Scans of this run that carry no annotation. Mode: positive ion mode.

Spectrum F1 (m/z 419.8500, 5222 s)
127.1676:66
149.0842:14
247.1886:6
291.7337:6
316.2597:8
318.7285:7
335.3369:15
359.3400:38
360.3622:46
361.3848:20
362.2936:22
363.4294:9
367.4073:10
376.3688:9
377.6638:14
383.4580:6
390.4653:10
391.8720:9
401.4756:62
402.4155:100
403.4816:43
410.8803:10

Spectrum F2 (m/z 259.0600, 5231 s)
90.1087:4
116.1439:4
129.1349:10
135.1112:4
140.1435:4
143.8864:4
157.1446:17
160.9807:4
174.2268:6
177.1704:4
178.2206:3
185.1912:100
186.0663:7
187.1241:15
200.2145:38
201.2170:14
203.2238:29
213.1775:31
214.2424:11
225.2390:8
229.2097:49
242.2559:23

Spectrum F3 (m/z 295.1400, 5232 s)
125.0495:30
137.1034:16
138.1275:49
139.0890:23
141.0921:75
150.9702:34
159.1263:14
168.1036:17
191.2184:16
213.8076:23
217.1431:18
223.2047:41
226.2507:16
239.2392:83
241.2844:22
253.3025:100
255.2569:18
275.9012:26

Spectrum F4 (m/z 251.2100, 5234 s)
108.0528:3
117.0962:4
126.1041:2
134.1280:3
139.1816:17
152.1888:3
154.1754:100
166.2042:2
175.1607:3
181.1985:2
191.2154:11
193.1858:13
194.2104:28
195.1682:6
215.2617:7
223.2821:2
233.2620:39
234.2504:26

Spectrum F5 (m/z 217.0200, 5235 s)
83.1119:8
102.9724:5
106.0285:6
109.0241:11
114.0117:17
127.9741:6
129.1589:8
133.0518:8
137.9429:14
142.1188:8
149.0902:13
150.1406:9
155.1942:77
156.1810:14
158.1244:100
159.1196:11
162.8773:4
170.2018:9
171.1374:37
173.1158:38
174.0426:12
176.1327:55

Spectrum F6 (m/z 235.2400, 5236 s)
104.0497:3
107.8804:4
113.1532:5
115.1521:5
125.1630:8
132.1548:35
135.1547:5
138.1585:100
150.1102:4
152.1960:7
157.1546:3
174.1700:14
175.1933:24
178.2290:83
179.2222:14
192.1389:6
193.0886:90
194.1570:6
206.2223:4
207.2592:9
217.2472:79
218.2374:33

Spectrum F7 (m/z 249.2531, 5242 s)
118.2235:35
132.1221:100
132.8256:12
152.2753:2
189.2483:2
191.4982:2
192.2532:3
193.2878:1
231.3344:3
232.3307:2

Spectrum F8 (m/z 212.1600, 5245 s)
101.8863:17
124.0632:10
134.1797:10
136.0912:7
141.1342:100
162.0847:7
168.9489:39
170.8939:12
195.9909:4
199.2444:8
204.0700:5

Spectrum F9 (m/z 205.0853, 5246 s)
82.8900:6
93.0315:4
106.9742:4
109.0337:14
115.0001:5
149.1216:62
152.1186:7
163.0683:100
164.1306:15
167.9810:4
186.1289:2
188.1814:19

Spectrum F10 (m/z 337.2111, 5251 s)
109.1218:7
137.1794:4
178.9959:8
188.2271:4
191.1619:6
211.0857:4
237.2523:3
249.2857:5
251.3136:14
252.1888:4
253.1970:5
255.2607:4
259.7124:3
263.1686:4
277.2620:29
278.2267:4
280.3308:4
281.2463:4
293.3335:7
305.2227:3
319.3536:100
320.2619:31

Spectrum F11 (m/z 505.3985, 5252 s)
174.0865:5
175.0610:4
281.2911:5
283.2200:8
343.2742:8
387.4503:4
389.3022:9
406.7049:10
420.2274:14
421.4394:11
433.7134:10
443.6898:6
444.6791:7
445.5173:17
446.3347:9
447.4336:19
459.7088:5
463.4941:15
469.5217:7
487.5480:100
488.5553:21
497.1626:28

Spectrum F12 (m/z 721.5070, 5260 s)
184.2002:53
548.5547:11
577.1581:13
580.4979:12
581.3778:24
591.5756:12
595.5789:51
596.7690:14
597.7015:39
606.6403:28
623.7172:12
636.2699:41
637.2764:18
661.5017:36
662.5376:14
663.6322:23
678.6561:15
679.6641:15
685.8538:15
703.0228:38
703.8240:100
704.7865:60

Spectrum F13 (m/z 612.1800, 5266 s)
149.0446:15
221.0839:23
222.0851:7
223.0809:9
239.0943:13
240.0954:4
241.0903:5
281.0502:7
283.0468:6
285.0092:10
286.0103:5
287.0065:8
299.0612:14
300.0616:7
301.0585:12
355.0696:69
356.0703:41
357.0671:100
402.9839:8
417.0338:14
420.9940:5
491.0542:5

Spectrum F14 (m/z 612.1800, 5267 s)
221.2034:6
223.2154:4
281.1585:5
282.2025:3
283.2338:9
355.1709:60
356.1865:39
357.1937:100
372.2497:3
373.2722:6
491.3562:4
527.4005:10
551.7626:5
552.5709:5
554.0320:4
554.7507:3
576.6105:4
579.3543:15
593.7697:12
594.6378:17
595.5269:15
603.3604:3

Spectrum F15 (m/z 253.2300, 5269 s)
109.0128:8
137.0911:5
139.1686:100
142.0824:6
143.1613:9
149.0229:7
169.0510:14
176.9900:20
197.0910:45
207.2174:9
211.1424:73
211.9583:5

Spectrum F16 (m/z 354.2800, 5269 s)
163.1575:1
173.8934:1
175.1599:100
192.2062:2
237.2982:2
267.2021:3
269.2147:1
270.1504:1
310.8748:1
318.2247:3
319.2968:2
334.9965:2

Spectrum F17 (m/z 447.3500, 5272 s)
99.1211:12
141.1181:62
148.9856:7
167.0747:3
235.2607:9
237.1776:2
287.1025:3
289.1930:100
304.3509:2
307.2260:28
343.2288:2
359.3458:2
362.2675:4
363.2504:5
387.4019:9
389.3524:8
390.4208:3
411.3784:2
429.4638:21
431.2784:33
432.1391:3
438.8275:4

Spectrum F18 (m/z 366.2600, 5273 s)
125.8708:13
199.7683:9
208.2521:9
258.7899:8
268.8223:17
281.3367:31
282.2231:8
295.9478:8
303.7974:11
307.3615:38
308.3853:50
309.2401:30
323.3220:26
325.3309:12
338.4141:26
349.3618:100
351.2957:10
352.2552:23

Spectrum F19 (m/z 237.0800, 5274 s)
116.9680:35
134.9785:4
152.9892:1
195.0359:100
237.0829:11

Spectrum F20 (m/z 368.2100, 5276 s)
132.1589:100
241.2928:1
310.3325:3
311.3684:1
326.7610:1
352.1714:2

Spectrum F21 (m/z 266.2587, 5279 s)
141.1555:25
154.2003:100
155.0013:22
170.1376:19
182.0193:4
190.7998:4
203.1562:5
206.2255:26
209.9759:42
221.2242:5
224.2763:29
224.9593:4
231.2055:5

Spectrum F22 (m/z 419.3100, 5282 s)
109.1001:4
135.0813:3
140.1029:3
145.0294:3
149.0233:59
181.1209:3
274.2524:3
308.9923:3
318.9666:4
335.8282:4
359.0504:4
359.8478:4
360.8391:100
363.6817:3
387.7445:3
391.7003:3

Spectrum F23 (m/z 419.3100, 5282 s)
127.0923:44
149.0286:5
167.1615:2
221.2816:3
265.1808:2
275.1971:100
289.3347:3
293.3109:24
297.1860:2
303.3182:2
320.8644:3
331.4129:4
334.3334:2
335.2417:2
359.2906:7
360.1633:3
361.1693:10
362.4405:3
363.3882:3
375.3289:2
376.3661:2
377.3965:4

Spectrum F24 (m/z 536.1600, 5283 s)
149.0449:35
167.0555:13
221.0839:8
223.0636:8
239.0950:5
281.0512:53
299.0619:100
302.9095:3
320.9195:7
322.9144:4
341.0175:7
344.9765:11
358.8439:3
359.0284:15
415.0367:53
417.8573:18
433.8539:2
434.8607:3
451.8613:6
476.7598:6
476.8702:46
503.1075:11

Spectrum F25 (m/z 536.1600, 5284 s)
281.1636:22
418.1047:1
451.2300:1
476.1149:3
477.1238:3
502.5244:2
503.2605:29
517.7113:5
519.2455:100
520.5558:1
527.7805:1

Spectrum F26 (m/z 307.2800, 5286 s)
148.9742:10
163.1928:14
167.1987:10
187.0584:21
194.1914:19
219.1321:14
222.0876:11
236.2535:69
247.3122:100
251.2536:55
277.2815:10

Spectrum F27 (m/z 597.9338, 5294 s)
255.3038:12
309.3281:11
370.3074:13
371.3771:15
397.4195:13
404.2503:11
467.3869:10
483.5682:9
494.3500:12
512.7355:28
513.4253:49
516.2925:10
535.4142:11
537.7902:52
538.6377:22
539.5945:27
540.5023:27
541.7814:14
562.7319:10
579.7017:69
580.6317:100
581.6691:82

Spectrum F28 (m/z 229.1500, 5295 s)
115.1501:1
143.1888:1
149.1688:1
155.1578:2
169.1747:100
170.1099:3
171.2177:22
187.1963:8
209.7674:1
211.2060:63
212.2001:9

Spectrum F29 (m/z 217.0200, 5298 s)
67.0660:18
125.1681:16
133.8492:10
142.9702:94
145.1518:8
147.1072:41
155.1428:100
158.1547:77
160.1936:44
168.1762:16
170.1716:38
171.1812:28
172.1727:24
200.1899:45

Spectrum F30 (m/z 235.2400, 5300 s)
104.0882:2
110.0999:2
132.1475:38
133.0662:2
135.1752:4
138.1568:100
150.0474:3
151.0053:2
157.1674:1
166.0361:2
175.2087:30
179.0898:10
193.1962:40
193.8594:4
199.1859:3
199.8656:1
206.2368:3
208.1826:1
217.2390:46

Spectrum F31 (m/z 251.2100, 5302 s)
110.0803:2
112.0748:1
138.1583:6
153.0833:12
154.1939:100
155.0616:6
175.1906:5
176.0005:1
177.2081:3
180.1965:13
189.1871:2
206.1989:2
223.1149:3
233.2844:41

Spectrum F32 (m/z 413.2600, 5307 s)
171.0332:3
189.2101:3
269.3306:6
273.3177:3
283.2867:3
300.1213:4
301.3223:100
302.1381:7
328.1056:7
353.4052:13
355.1817:15
356.4115:5
369.4413:2
371.3375:5
377.4231:4
394.4565:8
395.4082:27
396.3862:5

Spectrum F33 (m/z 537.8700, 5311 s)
259.1582:4
281.1646:18
282.1410:12
283.1611:11
299.1767:4
301.3167:3
419.9075:19
422.3627:3
452.5307:3
453.5151:3
477.4036:6
478.0795:18
479.0243:34
480.2018:2
481.1884:2
504.1768:32
505.2330:39
506.3082:2
519.7119:38
520.3581:86
521.2681:100
522.2695:2

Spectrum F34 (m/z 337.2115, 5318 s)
109.1433:23
177.1053:29
179.1951:100
207.1494:39
209.2572:32
222.2430:30
239.1677:50
253.1614:71
253.7865:31
263.1115:55
265.0553:39
273.2476:24
291.3346:57
321.3568:34
327.9341:30

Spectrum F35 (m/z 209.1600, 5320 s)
103.0958:1
112.1342:1
149.0510:61
152.1879:20
153.1885:5
167.1189:30
167.9870:1
168.8684:1
173.1802:2
189.2339:1
191.1139:100

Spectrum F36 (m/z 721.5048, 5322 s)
184.1586:35
531.5771:12
575.5826:14
579.7007:16
595.5702:42
597.7512:34
623.9164:11
634.5597:13
636.4509:30
637.2625:21
660.8383:24
661.4426:33
662.0813:19
662.9161:17
663.6957:23
664.4784:16
677.8812:25
686.8021:22
692.0676:16
702.8136:36
703.8080:100
704.7867:48

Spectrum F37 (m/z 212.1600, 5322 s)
84.1106:3
112.1235:8
114.1334:14
126.1337:47
128.1416:3
133.8879:2
136.1746:6
137.1119:7
139.1645:37
140.1584:67
141.0999:13
149.1278:3
152.1786:42
154.1865:100
155.1768:66
155.9627:8
168.2170:8
169.2151:2
170.2162:22
176.2207:6
194.2284:40
204.2561:2

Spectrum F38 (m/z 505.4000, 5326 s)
253.1915:10
335.2997:7
343.2328:6
364.3554:5
387.0322:7
389.4341:8
393.4841:6
417.2916:14
420.3361:12
421.2304:25
443.6657:8
445.5107:24
446.2064:10
446.9034:7
448.6873:10
461.7023:6
463.6806:11
469.4063:23
470.4291:8
487.6654:100
488.5322:31
496.8360:18

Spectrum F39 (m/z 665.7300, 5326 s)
338.3793:1
352.3933:16
353.3965:5
356.3878:2
646.7209:7
647.7264:4
665.7357:100

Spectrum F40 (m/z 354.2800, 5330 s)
103.1338:100
175.1586:68
175.9585:2
267.0510:1
270.0157:1
295.2213:2
296.3007:1
312.3213:1
318.3881:1
335.2857:2
337.3852:38

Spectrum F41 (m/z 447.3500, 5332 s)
111.0484:8
133.9288:6
140.0431:7
149.0234:100
168.9902:12
198.2142:8
208.9123:6
224.8313:7
225.1472:7
235.1420:21
243.2432:5
343.0097:12
361.0267:20

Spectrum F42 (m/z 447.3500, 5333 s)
141.1154:57
149.1281:4
251.2701:2
261.2844:2
284.9195:2
287.6956:6
289.2281:100
290.2050:2
304.2033:3
307.3132:36
317.3731:2
329.2957:3
362.0808:3
363.2039:2
387.3508:8
388.2622:2
389.3380:6
401.4122:2
405.7151:2
430.5173:10
431.2225:35
439.0414:2

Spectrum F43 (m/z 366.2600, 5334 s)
154.8444:16
165.0103:16
166.9919:26
221.2285:15
227.2019:22
236.2581:33
239.8588:19
249.2180:17
250.2535:17
263.1288:22
284.9025:32
292.3097:27
294.3159:50
303.3725:26
307.3485:31
308.3358:78
309.3466:99
318.0351:15
322.2669:100
324.4005:42
330.6678:49
351.3145:24

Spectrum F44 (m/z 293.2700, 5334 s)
98.0965:28
109.1013:7
124.1120:63
138.1275:87
139.1227:12
140.1068:9
140.1431:18
141.1389:10
153.1383:62
154.1228:7
164.1431:97
178.1588:47
179.1534:15
181.1694:13
193.1690:16
204.1757:8
221.2007:49
233.2013:11
236.2122:100
250.2273:35
275.1960:10
276.2446:20

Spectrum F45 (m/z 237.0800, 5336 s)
116.9681:36
134.9787:4
152.9891:1
195.0361:100
237.0832:12

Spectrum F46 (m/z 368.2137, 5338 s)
103.1349:24
183.1561:15
192.1785:10
205.9608:23
237.1757:19
240.9162:30
286.8110:27
288.2578:18
290.3402:15
293.3099:13
297.1794:18
305.2448:20
308.3242:100
309.3836:75
310.3215:82
311.6840:55
333.3496:13
341.4215:13

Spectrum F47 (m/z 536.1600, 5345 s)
149.0448:25
167.0555:9
221.0839:6
223.0632:6
281.0511:32
299.0617:60
302.9088:8
304.9042:5
320.9194:18
322.9147:9
344.9762:8
358.8435:10
359.0282:10
392.8502:4
415.0365:31
417.8570:47
433.8513:6
434.8602:9
451.8622:13
476.8701:100
494.8820:5
503.1070:6

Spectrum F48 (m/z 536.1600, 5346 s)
281.1558:20
299.1261:2
417.9572:4
436.0322:1
474.6998:1
475.9819:3
477.0682:6
478.1978:2
495.0784:1
501.6063:1
503.2469:38
503.9815:2
517.7584:6
519.2435:100
520.0107:6
527.8041:1

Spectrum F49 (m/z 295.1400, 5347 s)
139.1838:4
157.0671:2
210.2680:2
221.2744:4
226.2335:3
234.2767:3
235.2803:18
239.2051:6
249.2296:5
251.2699:5
253.2950:4
259.3178:7
261.3144:3
266.3056:5
277.3487:100

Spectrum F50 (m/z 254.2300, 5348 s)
100.0999:1
139.1318:22
152.1878:13
168.2064:4
169.1636:2
178.2305:15
182.2269:16
183.0776:1
191.0736:1
210.1985:2
211.1745:4
212.1353:7
226.2371:1
235.2708:32
236.2854:100
237.2941:33
238.0241:1

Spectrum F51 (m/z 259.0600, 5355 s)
109.1254:3
125.1027:5
129.1477:15
129.8564:3
135.1431:3
143.0952:6
147.1637:3
157.1451:17
162.2100:100
163.1553:7
178.2002:4
181.8935:7
191.9386:13
219.2289:4
240.2215:34
241.2874:55
242.3016:33
243.7753:8

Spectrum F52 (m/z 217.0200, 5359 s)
98.9752:1
106.0479:1
111.0439:2
112.0760:1
114.0913:2
125.0595:1
143.0696:1
155.0701:6
157.0965:1
157.9342:3
158.0123:2
158.9473:5
161.1312:1
173.0805:3
174.9705:1
175.9848:1
189.0911:1
196.9277:1
199.0971:1
217.0177:100

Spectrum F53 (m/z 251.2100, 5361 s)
108.1416:3
117.1349:3
123.0984:2
132.1139:4
133.1260:6
134.9056:2
139.1406:12
140.1254:3
141.0453:1
149.1005:2
153.1576:13
154.1938:100
169.1996:1
179.2068:22
190.1145:2
205.2091:4
208.1982:1
222.7650:1
234.2920:30

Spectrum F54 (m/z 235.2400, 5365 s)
112.1187:1
118.1547:100
132.1700:10
138.1340:18
153.1670:7
164.8276:3
174.2242:2
175.1379:6
176.1006:2
178.2097:20
189.2213:2
192.9354:15
217.2238:15
218.2155:7

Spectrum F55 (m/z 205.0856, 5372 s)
56.9953:3
67.0349:4
79.8946:4
81.0527:10
99.0700:4
120.0926:4
146.1689:3
147.0741:43
149.1121:79
162.2131:9
163.2010:100
164.1249:18
164.8850:10
175.8774:4

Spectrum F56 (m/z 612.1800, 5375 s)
149.0448:14
167.0550:6
221.0838:19
222.0855:5
223.0812:9
239.0945:14
241.0915:6
281.0512:5
283.0486:5
285.0092:9
286.0103:5
287.0081:7
299.0617:13
300.0623:7
301.0590:10
355.0697:60
356.0703:34
357.0672:100
402.9820:6
417.0339:13
420.9950:7
491.0527:6

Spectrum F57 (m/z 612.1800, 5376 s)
221.2483:7
269.2581:2
281.1728:3
283.2052:3
284.2723:2
355.1764:48
356.1840:36
357.1828:100
358.2985:3
371.3009:4
373.2978:5
493.5637:2
527.3979:6
551.5124:2
552.1948:6
553.5509:5
554.5767:8
568.3456:3
579.3895:9
593.6770:7
594.6587:19
595.5653:16

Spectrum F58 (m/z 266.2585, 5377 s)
126.1409:5
140.0617:19
141.1856:2
151.1983:6
152.1461:14
153.1797:6
155.1828:3
166.2034:52
167.1893:65
168.1784:5
180.2088:100
181.1748:11
191.2300:2
193.2159:2
194.2307:60
206.2420:6
207.2317:4
209.2024:78
210.0948:2
222.2454:2
223.2593:5
224.2090:4

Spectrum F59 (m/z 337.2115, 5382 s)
139.1064:10
151.0633:10
166.2119:16
175.2070:14
179.1510:35
207.0785:25
252.3148:12
253.2233:26
276.2489:14
277.3293:100
278.2799:19
279.1867:87
280.3158:43
281.1796:35
293.3294:44
304.9995:11
318.8050:15

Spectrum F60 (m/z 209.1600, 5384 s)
147.1441:1
149.1375:70
152.0042:27
167.1201:43
167.8990:5
190.1379:7
191.1715:100
192.1376:13

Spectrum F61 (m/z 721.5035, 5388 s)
465.5077:15
574.7418:11
575.7793:13
579.7412:14
590.7499:14
595.6259:36
597.7545:38
617.1716:12
636.3341:25
637.1776:22
648.5043:12
660.3964:12
661.4694:96
662.6543:19
663.5780:29
677.6940:21
685.9946:11
686.8147:18
692.0345:12
702.7651:28
703.7723:100
704.9285:34

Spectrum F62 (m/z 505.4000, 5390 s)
185.1679:22
281.2515:47
283.2040:23
343.2803:25
388.8227:47
401.4373:19
416.0256:19
417.2994:33
420.2952:56
421.0760:38
424.1253:16
445.3726:74
447.4970:68
448.4680:23
461.4148:23
462.2736:17
463.3086:36
469.5574:24
477.4952:16
488.5292:69
497.2815:100
499.7328:15

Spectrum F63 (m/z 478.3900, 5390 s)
102.1278:2
109.1010:2
123.1168:1
167.9925:1
246.8993:1
263.9012:12
264.9097:2
281.9115:7
304.9043:17
322.9147:35
359.8433:7
360.8389:53
377.8426:2
378.8480:2
394.8460:2
418.8557:21
419.8526:100
436.8612:1
437.8631:3

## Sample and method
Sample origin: Homo sapiens
Instrument: LTQ Orbitrap Velos
Material: primary human airway epithelial cells
Treatment: mock infection
Method: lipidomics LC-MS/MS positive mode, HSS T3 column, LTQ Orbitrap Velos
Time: 0 h
Title: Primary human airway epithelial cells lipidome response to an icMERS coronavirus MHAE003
